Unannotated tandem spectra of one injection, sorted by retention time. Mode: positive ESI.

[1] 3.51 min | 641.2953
**Short** 110.113 133.102 135.120 147.116 160.117 177.080 201.170 221.228 323.272 324.276 409.346 443.323 444.418 447.356 502.279 518.823 550.835
**Medium** 423.362 424.362 446.347 481.360
**Tall** 445.342

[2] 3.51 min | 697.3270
**Short** 149.141 199.144 204.184 215.181 225.160 367.303 407.358 446.343 537.318 577.301
**Medium** 121.099 187.145 189.165 201.162 203.180 323.273 405.356 424.365 425.374 521.339 559.284
**Tall** 423.361

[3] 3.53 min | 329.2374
**Medium** 157.097 165.089 168.092 170.908 183.081 199.142 252.194 292.165 310.189
**Tall** 145.100 158.094 161.136 162.103 205.115 211.150 263.202 268.119 290.005 296.779 303.166 306.122 309.201

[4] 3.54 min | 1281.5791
**Medium** 142.940 144.927 159.119 188.170 272.248 323.269 405.342 424.365 445.342 566.292 567.292 584.307 586.327 764.222 1085.610 1121.602 1201.590 1202.610 1203.591
**Tall** 423.358 565.290 583.302

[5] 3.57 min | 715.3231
**Short** 119.087 121.100 133.108 154.002 214.935 233.194 324.268 424.368 433.266 440.376 463.356 481.357 529.252 536.308 559.272 637.294 641.266
**Medium** 323.267 423.360 446.345 577.292
**Tall** 445.344

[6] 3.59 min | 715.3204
**Short** 134.972 149.142 207.181 236.215 256.010 368.299 438.143 559.275 655.299
**Medium** 121.099 323.277 421.342 423.364 424.365 425.369 446.345 463.360 541.357 559.376 577.285 637.292
**Tall** 445.343

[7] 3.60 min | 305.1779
**Medium** 95.088 137.061 151.113 159.114 164.080 199.837 204.110 205.158 209.808 217.153 221.151 227.095 259.149 260.169 266.106 282.122 286.146 289.180 303.230
**Tall** 122.085 287.209 303.159

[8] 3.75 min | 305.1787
**Medium** 127.018 208.059 222.135 230.128 289.179
**Tall** 146.046 161.096 187.102 189.100 189.122 199.058 219.096 223.115 225.012 236.087 236.133 236.990 261.183 266.087 303.151 303.194 303.226

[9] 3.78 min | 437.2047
**Medium** 259.085
**Tall** 127.057 130.055 162.126 215.175 226.867 265.191 280.130 293.145 322.006 324.282 337.674 347.261 353.696 357.203 358.169 358.676 359.183 373.144 393.149 400.129 435.318

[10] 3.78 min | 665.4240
**Short** 119.085 173.134 174.126 183.976 202.173 438.189 449.163 454.353 480.949
**Medium** 123.112 144.934 161.126 201.163 217.197 323.267 423.353 424.367 486.288 566.297 583.299
**Tall** 142.938 565.289

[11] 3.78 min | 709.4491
**Tall** 158.991 215.175 221.183 223.129 227.122 253.139 267.205 286.309 351.110 374.169 399.221 406.355 421.221 423.357 433.265 551.288 570.433 621.371 628.979 637.569 663.389 689.518

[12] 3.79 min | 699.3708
**Medium** 121.098 135.116 149.126 201.165 203.179 283.274 304.126 369.162 405.335 423.683 424.364 437.347 445.345 537.298 559.058 559.278 560.278 565.285 595.302 658.237 697.300
**Tall** 423.359

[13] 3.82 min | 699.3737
**Short** 162.138 189.162 202.173 215.182 222.194 355.176 438.205 529.160 538.304
**Medium** 121.102 147.115 201.164 240.178 323.269 324.278 424.361 425.373 437.196 537.306 565.299 694.764
**Tall** 423.359

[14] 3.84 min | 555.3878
**Short** 102.922 133.087 158.109 183.108 190.086 216.180 253.183 339.069 347.179 356.253 381.267 386.821 475.348 553.416
**Medium** 122.843 185.239 186.153 213.107 318.228 496.249 553.281
**Tall** 185.153

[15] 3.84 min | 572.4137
**Medium** 127.079 133.108 225.227 257.077 305.172 312.151 319.163 376.290 386.171 395.255 419.238 427.349 437.114 439.184 459.323 489.295 511.334 531.295 555.360 557.370 569.327
**Tall** 185.152

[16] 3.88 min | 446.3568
**Tall** 84.900 130.976 149.089 195.049 201.172 211.069 245.078 261.129 269.153 273.115 285.083 287.150 292.122 307.111 317.107 335.188 371.655 381.170 388.117 388.859 400.674 443.281

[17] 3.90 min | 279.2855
**Medium** 71.883 107.084 119.015 147.123 151.042 162.968 171.147 178.156 191.163 193.122 201.157 204.082 207.001 251.173 255.217 261.159 264.110
**Tall** 139.121 209.196 212.182 277.179 277.216

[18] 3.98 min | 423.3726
**Medium** 105.076 107.084 121.101 133.100 147.113 149.130 175.144 189.165 190.166 204.181 209.193 217.195 221.189 325.282 381.310 405.354 421.242
**Tall** 201.165 203.177 215.179 323.274 324.274

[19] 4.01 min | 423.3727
**Medium** 105.068 145.098 147.116 159.114 161.132 177.164 185.131 189.163 202.162 203.181 204.177 215.178 219.172 233.195 247.204 324.278 325.296 345.113 421.230
**Tall** 133.101 201.163 323.273

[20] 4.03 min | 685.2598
**Medium** 164.070 164.919 178.226 244.188 324.271 335.035 405.229 423.361 449.367 464.362 543.257 565.294 589.368 600.265 610.755 648.333 673.210 681.383
**Tall** 142.937 262.888 445.344 446.350

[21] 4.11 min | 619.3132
**Medium** 121.100 229.197 253.199 257.084 283.241 361.268 405.351 409.199 421.230 424.362 441.373 457.363 460.386 489.160 521.328 522.339 537.323 538.313
**Tall** 423.361 459.382 539.339 540.339

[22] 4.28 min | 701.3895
**Medium** 161.136 188.034 203.182 274.153 287.237 319.031 381.286 424.369 465.248 541.384 565.283 583.176 609.281 623.277 628.286 676.147 679.271 680.286 697.351 699.349
**Tall** 445.347 539.318

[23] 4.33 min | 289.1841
**Medium** 100.999 112.885 121.877 139.051 154.989 160.130 167.071 172.138 185.982 203.003 203.182 207.072 213.924 225.224 239.118 269.225 281.080 286.329
**Tall** 151.128 273.214 274.187 287.131

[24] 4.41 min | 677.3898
**Medium** 133.096 187.066 241.141 269.127 287.131 292.069 325.160 397.229 408.351 423.353 424.369 445.338 477.287 530.726 558.235 597.284 599.283 665.312 665.928
**Tall** 515.317 636.273 657.292

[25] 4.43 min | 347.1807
**Medium** 110.977 111.075 126.087 131.085 137.135 147.033 165.073 174.037 199.148 202.125 218.810 235.051 266.144 290.127 293.051 302.068 303.267 306.129 338.658 345.207 345.242
**Tall** 331.259

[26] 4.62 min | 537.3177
**Medium** 145.047 163.148 181.123 191.144 263.263 270.222 315.267 323.114 403.340 423.249 443.072 449.956 455.287 456.327 479.296 528.487
**Tall** 205.157 287.138 351.155 351.308 436.332 480.477

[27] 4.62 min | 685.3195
**Short** 105.070 161.132 197.131 247.049 255.042 358.156 468.393 611.257
**Medium** 99.916 207.193 232.942 284.121 467.389 490.376 491.379 507.374 547.277 565.285 624.316 644.294 661.318
**Tall** 489.370

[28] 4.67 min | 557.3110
**Short** 124.121 135.011 135.119 137.130 190.997 221.225 240.238 258.256 258.264 275.270 314.939 407.368 418.456 443.389 466.264 539.294 540.287
**Medium** 239.236 314.276 332.290
**Tall** 313.273 331.284

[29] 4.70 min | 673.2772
**Medium** 111.120 177.167 264.968 264.997 265.983 313.214 331.280 347.097 357.018 413.196 511.375 517.232 519.227 540.181 573.229 596.252 597.251 603.283 614.250 615.259
**Tall** 515.324 595.242

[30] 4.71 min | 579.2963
**Short** 123.119 133.097 149.014 230.996 249.003 250.003 325.311 341.050 467.285 480.340 481.311 481.381 485.713 497.356 521.205 546.295 561.272 562.260 563.273 577.281
**Medium** 354.267
**Tall** 353.264

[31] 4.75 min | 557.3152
**Short** 109.027 123.116 137.135 190.995 203.179 221.228 257.247 281.216 301.290 315.281 389.295 458.379 465.248 525.220 539.281
**Medium** 240.240 314.275 331.282 332.291 425.382
**Tall** 239.236 313.272

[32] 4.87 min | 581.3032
**Short** 123.112 147.120 161.093 307.241 420.355 425.378 440.370 459.366 499.329 537.334 538.323 539.335 541.246 562.277 569.720
**Medium** 175.144 457.369 458.364 463.343 575.266 579.303
**Tall** 142.938

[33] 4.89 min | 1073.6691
**Short** 323.283 341.280 342.286 360.295 405.878 440.369 441.366 459.376 519.319 539.323 540.322 583.295 657.323 913.743 914.707 993.708 994.684
**Medium** 439.359 458.369 538.331
**Tall** 457.368 537.323

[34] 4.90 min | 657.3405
**Medium** 459.289 460.303 477.308 478.307 559.277 576.275 577.272 581.282 583.294 594.288 595.290 611.292 612.282 613.298 616.294 617.299 623.283 634.303
**Tall** 557.258 558.260 575.271 593.279

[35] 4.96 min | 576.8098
**Medium** 123.086 135.118 157.095 161.139 422.352 451.528 458.389 458.435 459.382 477.311 480.306 509.284 538.324 539.331 562.310 569.625 574.292
**Tall** 142.939 421.341 457.372 537.330 575.288

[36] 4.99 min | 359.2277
**Tall** 97.103 136.922 156.101 157.092 166.052 199.072 220.935 229.947 265.953 266.145 268.084 278.217 279.201 287.128 288.922 302.186 308.126 322.671 331.132 345.339 346.146 347.128

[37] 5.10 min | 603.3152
**Short** 107.085 121.100 127.148 296.179 388.745 410.111
**Medium** 145.104 161.130 171.116 225.163 227.177 233.223 242.196 407.364 425.375 443.383 466.370 483.375 484.384 523.342 601.296
**Tall** 465.371

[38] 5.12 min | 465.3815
**Medium** 107.085 135.006 147.120 161.134 173.129 202.167 203.928 211.064 275.225 295.236 297.255 299.153 348.676 365.143 424.707 425.379 450.259 457.660
**Tall** 155.009 313.272 314.272 407.369

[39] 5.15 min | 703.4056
**Medium** 109.099 142.939 467.383 468.395 490.365 541.328 544.286 562.299 563.300 580.311 609.323 615.310 620.329 633.331 641.354 656.349 657.349 661.357
**Tall** 561.292 579.301 638.339 639.349

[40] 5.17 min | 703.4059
**Medium** 109.098 142.937 232.946 467.384 543.276 549.288 559.256 562.296 580.303 597.315 609.315 615.316 620.328 621.333 639.344 640.339 656.357 657.357 661.341
**Tall** 561.289 579.301 638.336

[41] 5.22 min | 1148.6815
**Short** 107.085 149.133 150.136 161.144 191.176 263.887 271.139 281.213 314.274 407.358 587.327 607.263 609.345 780.805 851.142
**Medium** 426.380 465.370 585.315 586.320 705.266 706.281
**Tall** 262.887

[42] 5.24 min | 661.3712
**Short** 407.365 531.282 543.280 562.292 565.280 577.258 580.304 586.318 616.328 657.351
**Medium** 142.937 561.289 579.302 585.320 597.309 615.327 620.328 621.333 640.334 656.351
**Tall** 638.339 639.343

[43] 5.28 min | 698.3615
**Medium** 134.983 216.936 232.944 234.939 250.957 252.949 467.393 549.283 561.289 580.299 597.309 615.368 620.327 638.337 639.341 656.355 657.313 658.317 675.325 695.257
**Tall** 214.934 579.300

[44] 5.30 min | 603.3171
**Short** 123.121 133.106 146.034 199.152 217.200 257.224 283.100 325.089 329.138 367.047 373.246 425.380 447.361 467.371 484.376 507.423 525.170 563.340 601.296
**Medium** 466.371 483.381
**Tall** 465.370

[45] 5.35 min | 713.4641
**Medium** 132.070 152.951 272.890 471.191 561.256 577.272 691.337
**Tall** 148.922 155.068 203.180 250.925 407.182 425.377 461.081 576.254 579.314 646.667 655.263 673.282 674.296 675.269 693.299

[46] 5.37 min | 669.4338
**Medium** 135.002 185.128 201.164 299.266 345.298 385.229 402.225 405.221 411.301 470.880 535.257 569.112 667.522
**Tall** 142.938 152.069 174.136 206.120 321.210 382.200 485.319 666.368 667.362

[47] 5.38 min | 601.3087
**Short** 107.091 123.117 149.097 163.148 186.136 195.990 207.210 215.175 317.185 343.154 371.280 379.292 425.387 444.858 449.340 462.364 484.387 525.396 530.236
**Medium** 466.369 483.381
**Tall** 465.371

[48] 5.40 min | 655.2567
**Medium** 313.275 481.238 495.240 497.222 524.243 533.221 534.226 551.225 595.221 596.217 611.256 633.340
**Tall** 142.936 164.921 509.213 523.203 540.239 553.200 568.231 569.244 585.317 653.311

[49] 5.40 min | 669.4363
**Tall** 105.068 118.053 131.088 142.939 161.124 164.923 245.154 249.190 308.225 310.217 425.371 465.399 531.277 561.131 561.316 585.315 586.304 596.220 621.366 660.793 665.357 667.232

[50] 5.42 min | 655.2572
**Medium** 164.922 313.268 408.368 425.377 509.248 524.212 526.224 533.210 551.227 585.319 586.320 596.210 610.237
**Tall** 523.201 539.227 540.239 552.228 553.206 554.232 568.236 569.230 653.302

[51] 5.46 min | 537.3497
**Tall** 109.104 159.114 170.090 173.080 194.935 227.122 241.184 263.238 311.111 321.055 332.650 381.295 399.178 409.193 421.168 425.221 450.011 483.309 485.267 519.476 527.764 535.787

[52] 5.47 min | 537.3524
**Medium** 186.963 213.017 263.236 265.179 313.274 363.821 393.189 451.482 499.006 519.485
**Tall** 155.006 171.116 221.160 392.916 425.216 425.369 441.361 457.364 458.369 459.374 528.487 535.244

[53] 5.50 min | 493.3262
**Tall** 115.075 131.086 187.148 188.077 193.072 267.081 305.217 371.134 388.918 427.226 431.196 438.717 440.032 442.182 445.732 446.197 452.734 472.341 477.297 478.199 484.276 491.335

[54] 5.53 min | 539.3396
**Medium** 107.087 121.096 130.080 173.135 187.157 189.161 190.162 191.179 203.177 205.155 207.175 233.198 321.146 323.271 423.360 424.368 439.249 441.373 442.384 460.386 521.331
**Tall** 537.337

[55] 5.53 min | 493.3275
**Tall** 97.025 145.988 187.039 201.093 231.198 233.099 257.064 277.096 327.198 330.164 365.141 396.276 406.182 411.159 413.147 418.280 424.176 457.213 461.021 462.843 480.364 490.316

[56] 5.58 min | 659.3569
**Short** 149.131 461.308
**Medium** 479.314 561.275 578.294 579.293 583.302 584.305 595.299 596.304 614.314 618.312 619.315 636.320 637.327 638.327 654.325 657.239
**Tall** 559.275 560.275 577.286 613.304

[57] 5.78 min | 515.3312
**Tall** 119.085 147.113 173.004 179.144 188.998 232.010 280.086 296.100 306.115 314.282 319.216 341.295 374.250 381.190 383.154 398.176 401.244 411.140 430.251 479.231 508.772 512.283

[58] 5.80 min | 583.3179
**Short** 78.006 110.975 121.096 137.138 145.100 160.959 255.131 297.132 313.276 327.166 357.155 396.173 404.204 421.253 428.201 438.734 519.294 580.310
**Medium** 515.323 581.286 581.364
**Tall** 142.938

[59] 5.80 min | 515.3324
**Tall** 142.995 147.118 155.085 189.091 203.113 205.201 229.040 230.083 247.233 267.087 273.089 298.165 313.165 314.279 345.161 380.230 405.221 426.128 436.839 444.707 447.208 472.510

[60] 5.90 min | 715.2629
**Medium** 195.002 283.242 295.248 348.151 371.161 387.232 443.256 445.334 557.224 623.843 675.315 713.290
**Tall** 371.318 423.371 454.349 535.238 580.198 591.278 615.216 617.779 641.201 711.291

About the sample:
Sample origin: Cyanobacteria
Mass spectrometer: maXis
Study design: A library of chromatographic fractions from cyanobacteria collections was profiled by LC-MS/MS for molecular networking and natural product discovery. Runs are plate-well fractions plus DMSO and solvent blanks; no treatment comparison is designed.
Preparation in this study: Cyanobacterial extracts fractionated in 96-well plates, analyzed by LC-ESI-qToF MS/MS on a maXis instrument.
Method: LC-ESI-qToF MS/MS, maXis
Dataset: Cyanobacteria
Accession: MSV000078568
